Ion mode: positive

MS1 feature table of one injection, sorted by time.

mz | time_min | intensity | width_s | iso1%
381.842 | 0.07 | 4.2e1 | 4 | -
379.842 | 0.08 | 3.8e1 | 9 | -
125.968 | 0.13 | 6.1e1 | 7 | -
384.845 | 0.14 | 6.1e1 | 5 | -
182.967 | 0.17 | 1.1e2 | 11 | -
177.054 | 0.17 | 4.4e1 | 20 | -
178.992 | 0.17 | 4.3e1 | 8 | -
297.085 | 0.18 | 6.3e1 | 11 | -
147.955 | 0.19 | 4.2e1 | 6 | -
185.986 | 0.20 | 5.0e1 | 10 | -
383.844 | 0.22 | 5.2e1 | 6 | -
147.945 | 0.23 | 8.5e1 | 3 | -
116.953 | 0.25 | 5.0e1 | 6 | -
144.965 | 0.25 | 4.8e1 | 24 | -
385.847 | 0.25 | 4.6e1 | 4 | -
381.841 | 0.25 | 4.3e1 | 25 | -
383.836 | 0.25 | 5.8e1 | 3 | -
178.993 | 0.27 | 3.9e1 | 7 | -
223.063 | 0.30 | 3.9e1 | 14 | -
147.953 | 0.30 | 4.8e1 | 5 | -
125.966 | 0.33 | 5.3e1 | 14 | -
297.083 | 0.34 | 6.7e1 | 18 | -
147.932 | 0.35 | 6.5e1 | 6 | -
149.935 | 0.36 | 6.1e1 | 24 | -
138.975 | 0.36 | 5.3e1 | 20 | -
188.976 | 0.36 | 4.1e1 | 6 | -
380.838 | 0.38 | 5.8e1 | 8 | -
182.966 | 0.39 | 1.2e2 | 12 | -
178.991 | 0.39 | 3.9e1 | 27 | -
147.944 | 0.40 | 8.4e1 | 7 | -
125.963 | 0.46 | 5.4e1 | 3 | -
187.983 | 0.46 | 3.9e1 | 6 | -
380.843 | 0.50 | 6.7e1 | 6 | -
116.954 | 0.52 | 5.3e1 | 13 | -
147.933 | 0.52 | 4.2e1 | 5 | -
281.051 | 0.52 | 5.2e1 | 38 | -
385.841 | 0.54 | 4.5e1 | 22 | -
140.955 | 0.55 | 6.4e1 | 4 | -
382.844 | 0.55 | 6.3e1 | 5 | -
149.932 | 0.55 | 4.4e1 | 4 | -
